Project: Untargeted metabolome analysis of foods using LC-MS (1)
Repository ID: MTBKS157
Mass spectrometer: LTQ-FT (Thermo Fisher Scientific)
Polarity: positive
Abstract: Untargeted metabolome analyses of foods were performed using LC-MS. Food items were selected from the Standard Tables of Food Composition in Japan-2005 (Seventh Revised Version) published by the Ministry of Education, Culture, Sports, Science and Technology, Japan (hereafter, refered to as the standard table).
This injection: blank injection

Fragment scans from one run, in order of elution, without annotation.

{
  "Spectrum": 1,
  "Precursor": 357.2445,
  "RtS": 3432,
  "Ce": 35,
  "mz": [245.1438, 321.3499, 322.1186, 339.2110],
  "intensity": [0.07, 0.05, 0.06, 1.00]
}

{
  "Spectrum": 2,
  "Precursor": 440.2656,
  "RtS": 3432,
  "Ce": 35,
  "mz": [134.9825, 279.2636, 284.0388, 312.2096, 341.0211, 352.9801, 366.0452, 379.8669, 381.4213, 404.4043, 409.2885, 421.9818],
  "intensity": [0.49, 0.63, 0.27, 0.50, 0.35, 0.20, 0.42, 0.74, 1.00, 0.19, 0.48, 0.18]
}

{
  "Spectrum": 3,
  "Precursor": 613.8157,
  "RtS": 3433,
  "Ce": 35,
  "mz": [313.1290, 549.2211, 553.3460, 564.0717, 568.9949, 574.2439, 577.6247, 595.1748, 595.9152],
  "intensity": [0.40, 0.48, 1.00, 0.17, 0.30, 0.49, 0.70, 0.41, 0.50]
}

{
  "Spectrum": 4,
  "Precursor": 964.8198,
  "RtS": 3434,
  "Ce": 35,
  "mz": [299.1739, 554.4399, 732.2282, 806.0893, 921.9459],
  "intensity": [0.12, 0.15, 1.00, 0.65, 0.17]
}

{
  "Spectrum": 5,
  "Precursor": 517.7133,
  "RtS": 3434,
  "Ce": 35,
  "mz": [191.1492, 277.1718, 284.1066, 303.1105, 354.9955, 375.2505, 377.3934, 387.9884, 471.8627, 485.3000, 491.8818, 497.3804, 499.3291, 500.3553],
  "intensity": [0.12, 0.18, 0.12, 0.07, 0.12, 0.15, 0.09, 0.44, 0.11, 0.11, 0.16, 0.13, 1.00, 0.18]
}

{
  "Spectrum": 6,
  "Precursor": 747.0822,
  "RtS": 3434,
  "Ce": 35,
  "mz": [421.2659, 544.4327, 560.8901, 612.2510, 647.0964, 685.0027, 706.6554, 721.5712, 724.9828, 728.4525, 729.6700],
  "intensity": [1.00, 0.14, 0.38, 0.25, 0.07, 0.46, 0.14, 0.28, 0.52, 0.40, 0.16]
}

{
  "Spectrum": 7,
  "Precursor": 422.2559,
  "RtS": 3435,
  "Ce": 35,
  "mz": [164.8265, 193.1912, 284.9703, 291.1819, 333.3398, 351.4238, 355.3628, 368.8308, 373.1762, 381.1110, 386.8122, 387.4489, 395.3741, 404.2791],
  "intensity": [0.52, 0.34, 0.31, 0.39, 1.00, 0.84, 0.37, 0.56, 0.45, 0.51, 0.77, 0.60, 0.64, 0.57]
}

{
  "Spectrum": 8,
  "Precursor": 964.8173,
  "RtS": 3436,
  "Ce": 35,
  "mz": [597.6642, 691.4501, 747.8646, 946.2364],
  "intensity": [0.83, 0.70, 1.00, 0.54]
}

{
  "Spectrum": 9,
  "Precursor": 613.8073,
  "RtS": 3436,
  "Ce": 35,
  "mz": [279.1101, 359.0552, 399.2642, 441.4571, 460.3101, 503.5485, 512.9019, 567.0325, 570.9818, 571.9655, 577.2908, 579.1028, 595.4830, 597.4981],
  "intensity": [0.11, 0.36, 0.28, 0.09, 0.25, 0.32, 0.35, 0.49, 0.22, 0.27, 0.14, 0.52, 1.00, 0.20]
}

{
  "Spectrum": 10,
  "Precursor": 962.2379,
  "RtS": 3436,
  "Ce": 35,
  "mz": [279.4680, 903.9897],
  "intensity": [0.19, 1.00]
}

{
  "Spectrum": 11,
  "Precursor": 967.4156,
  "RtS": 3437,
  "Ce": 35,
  "mz": [753.9260, 767.3490, 923.2518, 934.7790],
  "intensity": [1.00, 0.62, 0.44, 0.52]
}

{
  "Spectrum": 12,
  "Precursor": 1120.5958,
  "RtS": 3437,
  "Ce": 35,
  "mz": [569.3722, 760.3829, 1064.7312],
  "intensity": [0.24, 0.36, 1.00]
}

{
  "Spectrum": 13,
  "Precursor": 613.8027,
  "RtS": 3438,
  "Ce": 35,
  "mz": [335.1293, 463.1377, 514.1517, 517.4539, 552.2252, 556.9127, 560.2435, 595.7296, 596.5745, 605.8292],
  "intensity": [0.17, 0.14, 0.46, 0.95, 0.59, 0.41, 0.32, 1.00, 0.16, 0.39]
}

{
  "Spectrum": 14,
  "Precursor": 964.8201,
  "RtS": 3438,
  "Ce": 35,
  "mz": [544.9024, 934.6797],
  "intensity": [1.00, 0.95]
}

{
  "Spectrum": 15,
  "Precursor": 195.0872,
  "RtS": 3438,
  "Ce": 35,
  "mz": [121.1436, 132.9736, 138.0291, 177.0504],
  "intensity": [0.04, 0.05, 1.00, 0.20]
}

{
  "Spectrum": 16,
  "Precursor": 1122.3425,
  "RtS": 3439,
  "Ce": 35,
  "mz": [546.1221, 778.0399, 878.0950, 889.9100, 890.5366, 970.0846, 990.0398, 991.0261],
  "intensity": [0.04, 0.12, 0.17, 0.28, 0.12, 0.10, 1.00, 0.20]
}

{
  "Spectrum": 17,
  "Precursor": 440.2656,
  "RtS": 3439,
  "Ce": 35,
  "mz": [196.9437, 237.2927, 253.1302, 263.8694, 311.1156, 360.3731, 366.3076, 392.3105, 398.2791, 399.0676, 404.8499, 422.1690, 423.3121, 430.8352],
  "intensity": [0.15, 0.25, 0.33, 0.19, 0.23, 0.18, 0.32, 0.58, 0.34, 0.15, 0.23, 1.00, 0.41, 0.15]
}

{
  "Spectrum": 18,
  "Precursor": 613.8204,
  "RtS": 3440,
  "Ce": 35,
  "mz": [209.2047, 304.1225, 404.3429, 532.7119, 543.1168, 585.5353, 596.1074],
  "intensity": [0.50, 0.14, 0.21, 1.00, 0.30, 0.45, 0.33]
}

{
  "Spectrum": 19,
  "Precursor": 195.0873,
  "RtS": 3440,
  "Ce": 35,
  "mz": [132.9786, 137.9549, 139.1661, 177.0535],
  "intensity": [0.07, 1.00, 0.04, 0.12]
}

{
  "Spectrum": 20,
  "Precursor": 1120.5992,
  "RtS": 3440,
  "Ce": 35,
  "mz": [778.3756, 779.0154, 990.1196, 1052.0203, 1084.4623, 1097.1564, 1101.8040],
  "intensity": [0.69, 0.53, 0.69, 0.51, 0.77, 0.84, 1.00]
}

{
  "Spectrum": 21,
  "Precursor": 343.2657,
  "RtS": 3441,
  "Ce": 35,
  "mz": [259.7325, 269.1103, 297.3513, 302.0981, 325.2020],
  "intensity": [0.04, 0.09, 0.06, 0.16, 1.00]
}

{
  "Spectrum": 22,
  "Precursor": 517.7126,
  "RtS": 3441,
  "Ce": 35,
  "mz": [254.0175, 279.2941, 282.8475, 385.3777, 389.2866, 397.4705, 399.2791, 405.1281, 467.9141, 499.3024, 515.7949],
  "intensity": [0.40, 0.46, 0.40, 0.14, 0.31, 0.86, 0.47, 0.41, 0.21, 1.00, 0.52]
}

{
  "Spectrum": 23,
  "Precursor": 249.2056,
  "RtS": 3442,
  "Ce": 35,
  "mz": [100.9937, 165.0073, 173.0294, 193.1069, 209.0188, 221.1152, 230.9874, 232.1365],
  "intensity": [0.10, 0.04, 1.00, 0.13, 0.04, 0.07, 0.27, 0.08]
}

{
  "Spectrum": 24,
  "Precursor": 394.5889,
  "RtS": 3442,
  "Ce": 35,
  "mz": [157.0899, 161.0627, 209.1186, 237.1997, 257.1636, 282.0238, 326.9636, 338.8521, 349.1130, 352.7838, 358.4115, 363.4478, 375.8807, 377.3206],
  "intensity": [0.11, 0.20, 0.11, 0.23, 0.15, 0.10, 0.12, 0.13, 0.10, 0.24, 0.10, 0.12, 0.14, 1.00]
}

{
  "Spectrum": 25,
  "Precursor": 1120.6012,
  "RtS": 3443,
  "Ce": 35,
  "mz": [390.2818, 601.9521, 766.7441, 857.9078, 877.8832, 890.1705, 990.0741, 1097.9373, 1102.2756, 1111.2266],
  "intensity": [0.07, 0.06, 0.10, 0.09, 0.17, 0.17, 1.00, 0.20, 0.24, 0.08]
}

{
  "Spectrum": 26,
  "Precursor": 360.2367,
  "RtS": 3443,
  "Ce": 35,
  "mz": [170.9138, 204.9653, 215.2486, 223.0798, 227.2346, 253.0511, 261.1406, 306.8969, 310.1962, 311.1929, 314.3260, 324.9188, 342.1648, 343.0889],
  "intensity": [0.14, 0.15, 0.19, 0.22, 0.10, 0.17, 0.12, 0.38, 0.23, 0.63, 0.46, 0.43, 1.00, 0.39]
}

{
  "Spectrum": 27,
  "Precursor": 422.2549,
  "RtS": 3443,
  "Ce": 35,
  "mz": [113.0912, 257.1089, 261.0109, 285.2652, 308.3457, 325.3663, 341.2428, 342.3423, 362.3576, 377.3019, 386.9048, 391.0795, 404.3151, 405.3563],
  "intensity": [0.48, 0.78, 0.91, 0.42, 0.58, 0.50, 0.50, 0.53, 0.56, 0.46, 0.49, 1.00, 0.94, 0.88]
}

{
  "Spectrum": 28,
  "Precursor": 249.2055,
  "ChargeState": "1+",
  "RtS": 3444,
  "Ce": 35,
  "mz": [100.8958, 173.0074, 175.1244, 220.9838, 231.0325],
  "intensity": [0.10, 1.00, 0.09, 0.04, 0.17]
}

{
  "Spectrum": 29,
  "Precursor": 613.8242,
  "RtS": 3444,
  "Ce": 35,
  "mz": [411.9480, 528.4078, 555.4506, 570.4347, 595.0728, 596.6157, 603.8665],
  "intensity": [0.13, 0.13, 0.05, 0.08, 1.00, 0.52, 0.20]
}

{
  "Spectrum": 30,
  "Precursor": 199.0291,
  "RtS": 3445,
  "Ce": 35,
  "mz": [81.0690, 93.0833, 94.9396, 96.9317, 99.9158, 111.0837, 121.0670, 122.0028, 122.8679, 128.0933, 135.1165, 138.9645, 163.0673, 181.0831],
  "intensity": [0.21, 0.13, 0.30, 0.39, 0.26, 0.20, 0.17, 0.14, 0.12, 0.12, 0.15, 0.13, 0.18, 1.00]
}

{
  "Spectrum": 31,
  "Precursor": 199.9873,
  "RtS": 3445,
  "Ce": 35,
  "mz": [158.9163, 181.8413],
  "intensity": [1.00, 0.12]
}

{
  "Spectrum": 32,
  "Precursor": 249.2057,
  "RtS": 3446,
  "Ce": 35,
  "mz": [114.8659, 158.8839, 172.8834, 174.9349, 231.2205],
  "intensity": [0.35, 0.07, 1.00, 0.13, 0.16]
}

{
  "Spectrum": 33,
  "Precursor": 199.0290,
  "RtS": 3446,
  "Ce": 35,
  "mz": [81.0220, 82.9121, 92.9561, 94.9489, 96.9254, 107.0778, 111.0021, 113.9696, 120.9987, 139.0989, 157.9868, 163.0239, 178.2047, 181.0470],
  "intensity": [0.18, 0.22, 0.13, 0.17, 0.31, 0.16, 0.14, 0.09, 0.26, 0.13, 1.00, 0.11, 0.09, 0.70]
}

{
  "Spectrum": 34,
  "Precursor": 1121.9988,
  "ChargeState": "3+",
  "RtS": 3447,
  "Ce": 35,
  "mz": [990.1250, 1914.1818, 1920.4303, 1943.1049, 1948.2806, 1950.0051, 1951.5319, 1962.6307, 1964.5756, 1968.1589, 1984.6595, 1990.2395, 1993.8053, 1995.1622],
  "intensity": [0.69, 0.26, 0.23, 0.40, 0.23, 0.22, 0.27, 0.26, 0.25, 0.48, 0.38, 0.54, 0.37, 1.00]
}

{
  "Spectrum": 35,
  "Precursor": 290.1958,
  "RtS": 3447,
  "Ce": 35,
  "mz": [123.0829, 169.0849, 184.9040, 213.1289, 227.0059, 227.9420, 245.0294, 255.1092, 258.8210, 272.7460, 280.0942],
  "intensity": [0.11, 0.22, 0.38, 0.13, 0.37, 0.24, 0.40, 1.00, 0.39, 0.97, 0.17]
}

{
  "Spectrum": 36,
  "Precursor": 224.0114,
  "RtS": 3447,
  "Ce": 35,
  "mz": [182.9660, 200.8928, 207.1300],
  "intensity": [1.00, 0.05, 0.23]
}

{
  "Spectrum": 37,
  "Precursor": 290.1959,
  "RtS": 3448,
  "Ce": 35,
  "mz": [132.9040, 136.9314, 179.1432, 188.9742, 198.7962, 211.1068, 219.2278, 226.8744, 233.1462, 237.2844, 244.0027, 249.2426, 259.2745, 273.1333],
  "intensity": [0.06, 0.22, 0.07, 0.06, 0.12, 0.17, 0.21, 0.11, 0.09, 0.08, 0.08, 0.08, 0.28, 1.00]
}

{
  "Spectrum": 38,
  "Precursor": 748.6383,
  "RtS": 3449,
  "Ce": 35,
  "mz": [463.6839, 550.9278, 694.0806, 706.0052, 730.7866],
  "intensity": [0.14, 0.28, 0.36, 0.60, 1.00]
}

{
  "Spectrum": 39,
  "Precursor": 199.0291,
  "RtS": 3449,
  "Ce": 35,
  "mz": [83.0158, 93.0644, 96.9978, 97.9811, 99.0383, 100.9858, 111.0007, 114.9995, 120.9903, 128.8843, 137.1671, 138.8470, 158.0112, 180.9388],
  "intensity": [0.10, 0.13, 0.13, 0.15, 0.09, 0.06, 0.11, 0.08, 0.20, 0.07, 0.15, 0.09, 1.00, 0.18]
}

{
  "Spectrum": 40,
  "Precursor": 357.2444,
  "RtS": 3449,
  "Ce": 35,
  "mz": [245.3114, 291.8973, 313.3768, 315.8858, 321.7392, 339.2809],
  "intensity": [0.06, 0.05, 0.05, 0.12, 0.06, 1.00]
}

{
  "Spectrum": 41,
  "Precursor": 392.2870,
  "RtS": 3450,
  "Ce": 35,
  "mz": [148.9388, 165.1411, 168.0106, 172.9617, 186.9719, 239.1739, 255.3121, 264.9489, 280.1586, 307.1757, 324.1074, 356.3949, 374.1553, 375.2351],
  "intensity": [0.76, 0.59, 0.46, 0.30, 0.31, 0.28, 0.22, 0.14, 0.51, 0.24, 0.18, 1.00, 0.50, 0.30]
}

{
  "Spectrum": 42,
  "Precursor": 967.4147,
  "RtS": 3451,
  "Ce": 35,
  "mz": [868.0981, 878.5543, 901.7734, 920.8194],
  "intensity": [0.12, 1.00, 0.45, 0.28]
}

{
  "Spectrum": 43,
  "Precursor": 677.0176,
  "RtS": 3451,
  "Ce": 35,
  "mz": [329.3279, 433.2160, 519.1030, 526.1134, 586.8016, 592.0762, 615.0332, 660.5440, 673.5043],
  "intensity": [0.43, 0.18, 0.40, 0.44, 0.61, 1.00, 0.23, 0.17, 0.10]
}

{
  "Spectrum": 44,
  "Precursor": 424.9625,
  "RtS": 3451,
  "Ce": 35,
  "mz": [181.1559, 191.0471, 209.0684, 210.1924, 256.9578, 306.2856, 343.1722, 406.3289, 407.0238, 407.6893],
  "intensity": [0.12, 0.10, 0.12, 0.25, 0.08, 0.21, 0.24, 0.42, 0.36, 1.00]
}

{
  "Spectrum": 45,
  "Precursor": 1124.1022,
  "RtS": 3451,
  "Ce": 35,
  "mz": [904.7087, 991.8862],
  "intensity": [0.31, 1.00]
}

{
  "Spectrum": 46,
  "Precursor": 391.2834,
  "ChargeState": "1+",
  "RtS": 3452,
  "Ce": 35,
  "mz": [113.0682, 123.0587, 148.9467, 149.9013, 166.9879, 243.0049, 261.2394, 261.9351, 278.8937, 279.8133, 356.9532, 360.9641, 374.0579, 375.1607],
  "intensity": [0.25, 0.15, 0.82, 1.00, 0.41, 0.16, 0.15, 0.15, 0.41, 0.93, 0.34, 0.30, 0.69, 0.30]
}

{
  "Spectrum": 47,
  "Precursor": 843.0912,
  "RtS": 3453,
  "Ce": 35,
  "mz": [666.0557, 672.4736, 721.1223, 758.9059, 769.4914, 790.3174, 824.6953],
  "intensity": [0.54, 0.37, 0.45, 0.27, 1.00, 0.76, 0.45]
}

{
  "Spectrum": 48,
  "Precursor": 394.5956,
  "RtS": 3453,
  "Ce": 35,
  "mz": [153.0753, 226.9555, 238.1622, 241.2492, 275.2378, 293.2881, 294.3688, 335.0530, 336.2193, 345.1930, 351.7238, 359.0427, 376.3047, 377.4364],
  "intensity": [0.43, 0.32, 0.21, 0.40, 0.30, 0.26, 0.38, 0.18, 0.31, 0.34, 0.39, 0.39, 0.72, 1.00]
}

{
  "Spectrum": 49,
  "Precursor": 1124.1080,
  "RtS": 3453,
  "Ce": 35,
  "mz": [880.1783, 940.1595, 980.6528, 991.6938, 1079.7743, 1105.1451],
  "intensity": [0.37, 0.14, 1.00, 0.27, 0.25, 0.55]
}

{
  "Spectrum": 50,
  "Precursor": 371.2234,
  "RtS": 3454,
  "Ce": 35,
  "mz": [147.0543, 254.9135, 258.9018, 283.1832, 325.1466, 335.2981, 353.2347],
  "intensity": [0.05, 0.06, 0.10, 0.11, 0.11, 0.16, 1.00]
}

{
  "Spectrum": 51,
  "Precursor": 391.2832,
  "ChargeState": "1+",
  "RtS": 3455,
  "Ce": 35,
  "mz": [148.9107, 150.0242, 166.9168, 167.8464, 175.0416, 261.0501, 261.8986, 278.9644, 280.0276, 329.0412, 343.1060, 356.8863, 374.1843, 375.1343],
  "intensity": [1.00, 0.75, 0.57, 0.30, 0.30, 0.37, 0.36, 0.71, 0.88, 0.22, 0.51, 0.70, 0.63, 0.42]
}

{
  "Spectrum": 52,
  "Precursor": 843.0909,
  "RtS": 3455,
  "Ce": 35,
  "mz": [661.2657, 667.3994, 747.4017, 790.7003, 801.1567, 806.8465, 825.1010],
  "intensity": [1.00, 0.29, 0.09, 0.71, 0.09, 0.20, 0.78]
}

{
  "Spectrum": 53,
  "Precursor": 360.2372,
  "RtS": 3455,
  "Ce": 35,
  "mz": [156.9014, 195.1939, 207.0084, 275.1035, 280.7670, 288.9022, 293.2143, 307.1804, 311.1420, 324.1881, 325.0761, 329.2047, 342.3284, 343.1308],
  "intensity": [0.27, 0.79, 0.31, 0.48, 0.26, 0.46, 0.25, 0.45, 0.32, 0.56, 1.00, 0.61, 0.51, 0.65]
}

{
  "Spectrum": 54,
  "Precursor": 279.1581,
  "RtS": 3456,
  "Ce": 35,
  "mz": [111.1260, 148.9123, 165.1735, 167.0495, 183.1855, 204.7715, 211.2125, 219.1291, 257.8790, 261.2469],
  "intensity": [0.05, 0.34, 0.05, 0.21, 0.07, 1.00, 0.04, 0.05, 0.05, 0.22]
}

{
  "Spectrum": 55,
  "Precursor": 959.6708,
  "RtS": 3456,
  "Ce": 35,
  "mz": [398.5365, 885.9526],
  "intensity": [0.55, 1.00]
}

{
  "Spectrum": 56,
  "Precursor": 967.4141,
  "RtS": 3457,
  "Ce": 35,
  "mz": [493.2174, 561.2927, 853.1050, 876.9250, 884.4730, 948.5630],
  "intensity": [0.16, 0.28, 0.55, 1.00, 0.16, 0.30]
}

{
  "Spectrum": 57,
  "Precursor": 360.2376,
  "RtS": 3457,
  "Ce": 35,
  "mz": [164.8943, 213.0887, 253.2794, 276.1111, 301.8965, 307.2305, 311.0879, 315.2222, 319.3153, 324.9589, 329.1396, 331.3132, 342.2044, 343.1602],
  "intensity": [0.14, 0.16, 0.22, 0.06, 0.08, 0.26, 0.28, 0.20, 0.21, 0.23, 0.15, 0.08, 1.00, 0.22]
}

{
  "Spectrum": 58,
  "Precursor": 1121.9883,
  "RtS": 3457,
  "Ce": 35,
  "mz": [666.0460, 778.1902, 870.2762, 878.1958, 879.0265, 890.1144, 891.1102, 969.9734, 971.0023, 990.0215, 991.0946, 1104.0610, 1121.9816],
  "intensity": [0.06, 0.26, 0.06, 0.37, 0.08, 0.33, 0.09, 0.06, 0.05, 1.00, 0.27, 0.05, 0.32]
}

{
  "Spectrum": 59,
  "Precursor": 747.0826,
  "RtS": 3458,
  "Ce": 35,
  "mz": [427.4078, 464.4000, 639.3066, 657.0928, 673.8367, 705.8811, 711.3112, 729.0261, 732.3710, 734.8458],
  "intensity": [0.15, 0.69, 0.79, 0.49, 0.17, 0.17, 0.57, 1.00, 0.33, 0.75]
}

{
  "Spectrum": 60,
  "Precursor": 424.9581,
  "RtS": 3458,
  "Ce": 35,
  "mz": [149.1423, 180.8549, 261.0144, 279.1899, 292.1002, 311.0503, 331.1588, 350.8074, 364.7538, 380.0334, 387.2037, 395.4650, 406.3976, 407.2445],
  "intensity": [0.19, 0.25, 0.15, 0.35, 0.28, 0.46, 0.16, 0.24, 0.19, 0.15, 0.20, 0.33, 0.20, 1.00]
}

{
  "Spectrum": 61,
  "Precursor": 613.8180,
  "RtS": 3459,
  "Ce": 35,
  "mz": [539.0198, 567.1771, 595.1890, 595.8618],
  "intensity": [0.12, 0.42, 1.00, 0.06]
}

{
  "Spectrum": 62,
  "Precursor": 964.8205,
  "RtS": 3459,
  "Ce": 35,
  "mz": [360.8064],
  "intensity": [1.00]
}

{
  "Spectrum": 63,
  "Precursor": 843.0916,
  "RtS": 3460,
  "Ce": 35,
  "mz": [843.1694],
  "intensity": [1.00]
}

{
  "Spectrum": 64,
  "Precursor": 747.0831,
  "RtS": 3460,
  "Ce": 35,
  "mz": [599.8545, 611.6044, 670.8929, 729.7351, 738.2748],
  "intensity": [0.10, 0.37, 0.29, 1.00, 0.46]
}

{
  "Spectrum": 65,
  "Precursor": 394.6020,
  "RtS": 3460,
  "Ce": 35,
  "mz": [125.0903, 149.0353, 163.0039, 181.0150, 189.0994, 209.9929, 259.0199, 290.8979, 325.1996, 326.8011, 336.9961, 353.2298, 376.4113, 377.2860],
  "intensity": [0.15, 0.15, 0.08, 0.29, 0.20, 0.08, 0.13, 0.16, 0.09, 0.21, 0.12, 0.09, 0.77, 1.00]
}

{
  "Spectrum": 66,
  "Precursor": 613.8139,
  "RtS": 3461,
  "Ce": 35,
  "mz": [356.2300, 358.3441, 453.8033, 483.2078, 525.8876, 578.2064],
  "intensity": [1.00, 0.39, 0.30, 0.23, 0.44, 0.22]
}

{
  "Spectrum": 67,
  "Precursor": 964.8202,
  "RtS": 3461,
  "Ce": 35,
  "mz": [485.4583, 587.4626, 806.1859, 877.7501, 928.2718, 933.1010, 941.1172, 947.0976],
  "intensity": [0.16, 0.32, 0.62, 0.17, 1.00, 0.49, 0.17, 0.21]
}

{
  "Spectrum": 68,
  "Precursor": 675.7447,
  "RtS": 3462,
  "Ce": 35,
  "mz": [409.4553, 483.4107, 491.4965, 530.9818, 544.4560, 547.2914, 622.3773, 629.7740, 633.0303, 639.2800, 640.0534, 657.5115, 658.8464, 666.4214],
  "intensity": [0.17, 0.26, 0.22, 0.31, 0.24, 0.34, 0.40, 0.82, 0.13, 0.10, 1.00, 0.74, 0.95, 0.78]
}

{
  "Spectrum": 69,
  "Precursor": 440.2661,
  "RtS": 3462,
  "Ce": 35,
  "mz": [336.3115, 340.1306, 341.8121, 353.1824, 370.2007, 374.2548, 386.7959, 399.1818, 403.9567, 421.2426, 422.3431, 423.4519, 424.7231, 431.8692],
  "intensity": [0.10, 0.20, 0.19, 0.25, 0.31, 0.08, 0.09, 0.46, 0.09, 0.41, 1.00, 0.38, 0.09, 0.39]
}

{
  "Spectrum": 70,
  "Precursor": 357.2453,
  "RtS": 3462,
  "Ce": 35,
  "mz": [204.1961, 283.2876, 307.0685, 315.0568, 315.8811, 320.8237, 322.2252, 339.2375],
  "intensity": [0.08, 0.05, 0.06, 0.05, 0.04, 0.09, 0.15, 1.00]
}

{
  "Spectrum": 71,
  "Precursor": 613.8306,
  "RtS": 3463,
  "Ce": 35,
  "mz": [309.1880, 348.2321, 461.9277, 475.3506, 503.2756, 508.1179, 525.1496, 551.0963, 553.2919, 566.7255, 593.2561, 595.9866, 596.8100, 600.9474],
  "intensity": [0.40, 0.56, 0.37, 0.47, 0.61, 0.36, 1.00, 0.31, 0.26, 0.31, 0.45, 0.25, 0.28, 0.77]
}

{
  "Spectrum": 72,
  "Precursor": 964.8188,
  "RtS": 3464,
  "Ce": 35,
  "mz": [657.8207, 753.7934, 806.7131, 880.4589, 897.4223, 907.2717, 928.9498, 937.4521],
  "intensity": [0.47, 0.55, 1.00, 0.24, 0.90, 0.81, 0.61, 0.57]
}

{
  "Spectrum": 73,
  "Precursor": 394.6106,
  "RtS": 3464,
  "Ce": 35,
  "mz": [146.9845, 153.1861, 183.9716, 185.2010, 209.2285, 219.1387, 327.1150, 333.4152, 344.4070, 350.1777, 376.3446, 377.4022],
  "intensity": [0.29, 0.14, 0.54, 0.22, 0.37, 0.36, 0.11, 0.23, 0.34, 0.94, 0.88, 1.00]
}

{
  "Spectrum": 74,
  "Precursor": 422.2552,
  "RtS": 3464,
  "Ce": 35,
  "mz": [281.2803, 297.1980, 309.1935, 315.3419, 324.3934, 337.3712, 350.9891, 372.9815, 380.8766, 386.6912, 392.3114, 395.0613, 404.4866, 405.3766],
  "intensity": [0.16, 0.14, 0.21, 0.21, 0.15, 0.51, 0.26, 0.25, 0.17, 0.45, 0.24, 0.13, 1.00, 0.61]
}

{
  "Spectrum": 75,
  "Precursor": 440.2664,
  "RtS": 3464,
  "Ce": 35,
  "mz": [135.0574, 307.1493, 316.0292, 326.3120, 352.3901, 363.3140, 367.2950, 385.0598, 387.1565, 399.1421, 409.1212, 422.3092, 426.8010, 430.9411],
  "intensity": [0.12, 0.29, 0.17, 0.08, 0.07, 0.09, 0.14, 0.21, 0.27, 0.29, 0.35, 1.00, 0.30, 0.40]
}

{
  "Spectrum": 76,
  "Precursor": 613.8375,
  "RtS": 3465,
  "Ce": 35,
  "mz": [539.7745, 578.4999, 579.2916, 595.0679, 596.3284, 610.0146],
  "intensity": [0.13, 1.00, 0.48, 0.46, 0.46, 0.09]
}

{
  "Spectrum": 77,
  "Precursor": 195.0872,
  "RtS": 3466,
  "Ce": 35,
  "mz": [137.1050, 137.9764, 153.8544, 177.0458],
  "intensity": [0.04, 1.00, 0.08, 0.10]
}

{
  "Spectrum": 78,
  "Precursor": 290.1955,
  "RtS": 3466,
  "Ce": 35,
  "mz": [108.8908, 128.9032, 138.9850, 185.1341, 192.1776, 192.9360, 213.2353, 227.0276, 230.1321, 233.0980, 241.1425, 262.2752, 272.1895, 273.0329],
  "intensity": [0.12, 0.15, 0.10, 0.12, 0.09, 0.08, 0.11, 0.23, 0.12, 0.15, 0.14, 0.12, 0.27, 1.00]
}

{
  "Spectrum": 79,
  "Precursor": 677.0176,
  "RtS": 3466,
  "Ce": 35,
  "mz": [457.0583, 489.1062, 490.3442, 531.0792, 549.3694, 604.5209, 634.0898, 657.9716, 659.1142, 659.7952, 660.5921, 668.1188, 668.9686],
  "intensity": [0.19, 0.09, 0.10, 0.32, 0.22, 0.37, 0.42, 0.73, 0.45, 1.00, 0.74, 0.27, 0.27]
}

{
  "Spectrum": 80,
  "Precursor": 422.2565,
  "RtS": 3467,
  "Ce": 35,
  "mz": [139.1807, 239.0877, 265.0813, 275.1990, 278.1874, 350.2809, 351.3481, 355.3026, 359.2937, 369.3731, 386.9010, 391.1397, 404.0933, 404.9338],
  "intensity": [0.31, 0.49, 0.30, 0.48, 0.31, 0.60, 0.56, 0.58, 0.48, 0.52, 0.71, 0.73, 1.00, 0.43]
}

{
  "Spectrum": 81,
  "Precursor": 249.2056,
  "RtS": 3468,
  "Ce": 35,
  "mz": [114.9202, 117.0109, 172.9534, 174.9507, 191.0794, 193.1094, 202.9329, 231.2415],
  "intensity": [0.31, 0.07, 1.00, 0.08, 0.04, 0.04, 0.04, 0.13]
}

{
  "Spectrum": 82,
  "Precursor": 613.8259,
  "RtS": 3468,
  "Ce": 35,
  "mz": [314.2035, 355.2427, 440.2572, 533.0340, 546.3388, 562.1871, 563.2951, 566.9979, 571.6536, 574.9880, 587.1929, 593.0266, 595.2684, 596.4108],
  "intensity": [0.30, 0.44, 0.30, 0.50, 0.54, 0.43, 1.00, 0.36, 0.98, 0.33, 0.32, 0.76, 0.51, 0.68]
}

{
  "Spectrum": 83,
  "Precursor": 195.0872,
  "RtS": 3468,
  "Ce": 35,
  "mz": [132.8406, 138.0379, 153.9798, 177.0856],
  "intensity": [0.08, 1.00, 0.08, 0.15]
}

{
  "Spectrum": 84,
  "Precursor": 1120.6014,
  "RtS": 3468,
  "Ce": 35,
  "mz": [486.3150, 546.0370, 602.0145, 736.2401, 841.9318, 878.2899, 990.7986],
  "intensity": [0.24, 0.32, 0.21, 0.22, 0.56, 0.90, 1.00]
}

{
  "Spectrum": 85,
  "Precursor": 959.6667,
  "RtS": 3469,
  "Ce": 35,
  "mz": [760.1544],
  "intensity": [1.00]
}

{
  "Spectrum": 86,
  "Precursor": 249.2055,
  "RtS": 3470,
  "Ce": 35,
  "mz": [116.8882, 160.8884, 172.9652, 174.9203, 230.9623],
  "intensity": [0.06, 0.04, 1.00, 0.14, 0.20]
}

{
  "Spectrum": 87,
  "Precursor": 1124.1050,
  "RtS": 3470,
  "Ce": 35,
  "mz": [744.4035, 879.2034, 967.3551, 977.1338, 990.9827, 1054.0957, 1079.7471, 1101.4557],
  "intensity": [0.42, 0.66, 0.42, 0.33, 1.00, 0.36, 0.20, 0.43]
}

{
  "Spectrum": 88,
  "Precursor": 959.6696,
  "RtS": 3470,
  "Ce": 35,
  "mz": [537.8464, 838.4435, 887.1848, 913.1674, 921.2180, 939.4246, 940.5378, 941.5396],
  "intensity": [0.11, 0.48, 0.36, 1.00, 0.24, 0.68, 0.25, 0.57]
}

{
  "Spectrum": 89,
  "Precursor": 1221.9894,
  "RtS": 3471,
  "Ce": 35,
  "mz": [554.1184, 653.8979, 877.7593, 889.9700, 978.0848, 990.0195, 1070.2061, 1090.1321, 1091.3713, 1132.2272],
  "intensity": [0.05, 0.04, 0.36, 0.07, 0.32, 0.57, 0.06, 1.00, 0.09, 0.05]
}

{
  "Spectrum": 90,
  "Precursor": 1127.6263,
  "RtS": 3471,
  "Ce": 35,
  "mz": [606.7151, 744.5835, 896.2537, 957.0625, 1025.4418, 1106.0730],
  "intensity": [1.00, 0.21, 0.21, 0.60, 0.76, 0.85]
}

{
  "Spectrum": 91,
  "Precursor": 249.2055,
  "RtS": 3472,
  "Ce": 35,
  "mz": [133.1610, 135.1279, 149.0357, 173.0465, 191.1372, 213.2202, 230.9992],
  "intensity": [0.06, 0.04, 0.05, 1.00, 0.05, 0.05, 0.10]
}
